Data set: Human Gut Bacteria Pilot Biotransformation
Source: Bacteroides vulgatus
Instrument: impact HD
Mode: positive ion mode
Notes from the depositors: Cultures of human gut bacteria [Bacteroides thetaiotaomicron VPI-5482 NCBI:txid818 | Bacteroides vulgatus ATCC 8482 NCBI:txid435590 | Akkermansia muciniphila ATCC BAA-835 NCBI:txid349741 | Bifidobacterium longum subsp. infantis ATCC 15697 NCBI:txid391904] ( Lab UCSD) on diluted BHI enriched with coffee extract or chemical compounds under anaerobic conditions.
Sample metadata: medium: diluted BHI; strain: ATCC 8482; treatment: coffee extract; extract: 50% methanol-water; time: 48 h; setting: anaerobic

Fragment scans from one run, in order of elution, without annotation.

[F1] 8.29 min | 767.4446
685.4401:999 686.4435:460 687.4465:109 102.0793:35

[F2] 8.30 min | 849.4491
685.4404:999 686.4434:465 687.4487:108 104.9452:49 186.9655:47

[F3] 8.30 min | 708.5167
551.3284:999 607.3929:979 495.2620:771 663.4575:766 664.4598:444 608.3973:428 552.3352:319 496.2666:156 609.4029:95 553.3364:95 665.4617:81 439.1945:79 708.5154:46 383.1299:40

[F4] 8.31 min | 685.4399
685.4399:999

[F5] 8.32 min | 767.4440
685.4397:999 686.4438:479 687.4445:102 102.0797:33

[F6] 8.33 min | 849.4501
685.4401:999 686.4439:470 687.4462:106 186.9653:59 104.9452:46

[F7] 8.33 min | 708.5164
551.3290:999 607.3914:859 495.2625:736 663.4565:643 552.3330:320 664.4634:315 608.3950:304 496.2624:203 439.1994:133 609.4040:65 497.2704:55 553.3355:47 104.9452:39 665.4527:36

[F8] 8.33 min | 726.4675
685.4401:999 686.4431:486 687.4466:112

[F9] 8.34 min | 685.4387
685.4390:999

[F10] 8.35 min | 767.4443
685.4389:999 686.4427:472 687.4474:108 102.0795:32

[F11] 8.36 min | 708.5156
607.3930:999 551.3287:919 663.4558:807 495.2640:722 608.3949:399 664.4597:363 552.3307:337 496.2706:203 439.2010:134 609.4026:82 553.3332:59 665.4590:46 440.2054:38 104.9444:34

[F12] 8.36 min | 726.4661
685.4388:999 686.4424:488 687.4461:109

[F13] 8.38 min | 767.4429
685.4381:999 686.4408:490 687.4443:106 102.0794:24

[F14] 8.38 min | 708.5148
551.3262:999 607.3918:776 663.4556:772 495.2611:686 608.3953:451 552.3325:398 664.4606:275 496.2671:253 665.4642:125 609.4006:100 439.1963:94 553.3306:49 497.2679:48 440.2076:29

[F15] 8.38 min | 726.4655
685.4379:999 686.4415:492 687.4443:110

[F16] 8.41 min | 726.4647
685.4364:999 686.4398:482 687.4429:113

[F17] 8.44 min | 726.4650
685.4375:999 686.4410:487 687.4443:113

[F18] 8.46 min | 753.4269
685.4383:999 686.4415:577 687.4467:113 88.0595:74 551.3176:42 688.4499:36 663.4479:30 607.3864:29 495.2547:27

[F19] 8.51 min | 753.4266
685.4377:999 686.4407:457 88.0594:104 687.4429:98 607.3912:44 551.3317:38 688.4552:34 663.4657:33 89.0619:25 176.0335:22 587.5486:21 495.2649:20

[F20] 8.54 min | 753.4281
685.4394:999 686.4391:585 687.4447:125 88.0607:121 551.3266:60 607.3920:44 688.4453:39 664.4526:26

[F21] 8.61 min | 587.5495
587.5496:999 585.5302:47 519.2546:39 579.9276:24 562.9138:24 186.9640:24 565.9031:23 585.3074:22 318.9025:21 195.0705:19 585.3733:19 585.4678:19 174.9999:19 355.9205:19

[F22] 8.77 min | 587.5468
587.5466:999 585.5305:64 519.2654:60 197.0502:27 585.4520:22 565.9087:21 122.9957:20 543.8988:18 585.4106:18 529.4493:16 175.0006:16 329.1382:16 211.9176:15

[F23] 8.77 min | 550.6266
550.6262:999 104.9446:41 211.0674:29 122.9986:27 193.0463:22 197.0517:20 209.0548:18 298.3338:18 223.0743:17 547.4312:16 155.0313:16 268.9762:16 293.1547:16 221.0892:15

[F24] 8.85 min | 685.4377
685.4379:999

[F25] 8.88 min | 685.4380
685.4376:999

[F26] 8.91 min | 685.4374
685.4373:999

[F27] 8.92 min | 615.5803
615.5806:999 559.5145:24 613.5494:22 122.9986:16 104.9452:15 162.0168:13 221.0908:12 195.0713:12 268.9872:11 613.4339:11 613.2889:10 197.0503:10 237.0905:10 319.9121:9

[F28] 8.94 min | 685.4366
685.4368:999

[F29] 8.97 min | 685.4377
685.4378:999 519.2574:5

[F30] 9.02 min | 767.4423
685.4361:999 686.4394:468 687.4418:120 102.0803:63 519.2567:38 688.4430:36 104.9453:22

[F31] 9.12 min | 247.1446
124.0439:999 148.0500:226 166.9760:172 184.8588:164 125.0480:90 104.9448:78 107.0117:77 165.0802:52

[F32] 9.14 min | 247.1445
124.0443:999 148.0500:181 80.8934:110 82.8916:70 104.9439:63 184.8589:61 65.9759:56 107.0171:51 125.0447:51

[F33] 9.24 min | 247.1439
124.0441:999 148.0505:299 107.9201:153 165.0791:106 125.0479:95 107.0128:82 80.8932:61 184.8573:52 104.9465:48 83.0060:42 149.0506:41 185.8612:34

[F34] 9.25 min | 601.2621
519.2573:999 520.2608:281 184.8578:137 579.9205:118 561.9197:41 521.2654:37 107.9196:36 284.7995:34 580.9273:32 266.8710:30 562.9290:27 525.8907:25 331.9115:23 209.9184:22

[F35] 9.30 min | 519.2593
519.2589:999 184.8563:117 242.8239:58 244.8225:46 82.8916:21 198.8332:19 138.8658:18 346.7757:17 284.7907:13

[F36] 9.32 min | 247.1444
124.0442:999 148.0481:357 165.0797:127 125.0478:77 65.9748:66 83.0086:59 184.8587:57 107.0134:44 104.9464:30 107.9189:28

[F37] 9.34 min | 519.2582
519.2587:999 184.8563:145 104.9462:66 186.9657:62 228.9571:50 118.9276:32 353.0754:30 268.9820:29 242.8220:29 214.9429:27 80.8938:26 182.8618:26 226.8517:24 128.9106:23

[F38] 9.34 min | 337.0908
104.9449:999 186.9638:359 172.9465:157 184.8581:123 90.9257:104 254.9606:43 337.0887:39 105.9483:38 175.0041:24

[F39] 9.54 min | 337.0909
104.9446:999 186.9647:382 337.0918:281 90.9258:131 288.8997:131 290.8921:108 248.8813:79 274.9574:70 292.9665:63 98.9275:60 116.9436:60 261.8639:52 176.0338:44 172.9428:43

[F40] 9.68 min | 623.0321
623.0322:999 540.0034:766 477.9834:269 558.0154:260 393.9608:153 475.9880:148 455.9800:117 413.9684:108 541.0073:99 415.9650:94 331.9392:86 457.9772:53 351.9475:43 289.9261:39

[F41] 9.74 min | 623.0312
623.0319:999 540.0031:738 477.9842:292 558.0157:263 475.9888:144 393.9595:137 455.9817:127 413.9671:97 541.0040:82 415.9638:80 331.9397:74 289.9253:52 351.9467:43 457.9753:42

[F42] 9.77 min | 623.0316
623.0320:999 540.0028:791 477.9836:335 558.0137:268 475.9881:150 393.9614:148 455.9799:139 415.9639:109 413.9685:100 541.0074:77 331.9404:71 457.9744:46 351.9462:44 289.9241:37

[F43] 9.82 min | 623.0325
623.0319:999 540.0026:835 477.9829:336 558.0153:328 475.9872:204 393.9613:196 455.9812:186 413.9678:129 415.9641:118 541.0056:97 331.9385:90 351.9447:60 291.9221:50 457.9763:45

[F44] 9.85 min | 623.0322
623.0324:999 540.0028:830 558.0155:330 477.9841:312 475.9886:152 455.9812:150 393.9597:117 415.9615:104 413.9667:102 541.0064:85 331.9379:76 351.9454:61 289.9254:57 353.9459:45

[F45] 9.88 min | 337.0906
292.9676:999 98.9260:698 274.9554:646 337.0918:583 116.9426:474 197.9447:452 110.0262:330 252.9473:268 134.9557:250 256.9442:241 179.9298:199 216.9240:178 250.9516:173 215.9619:157
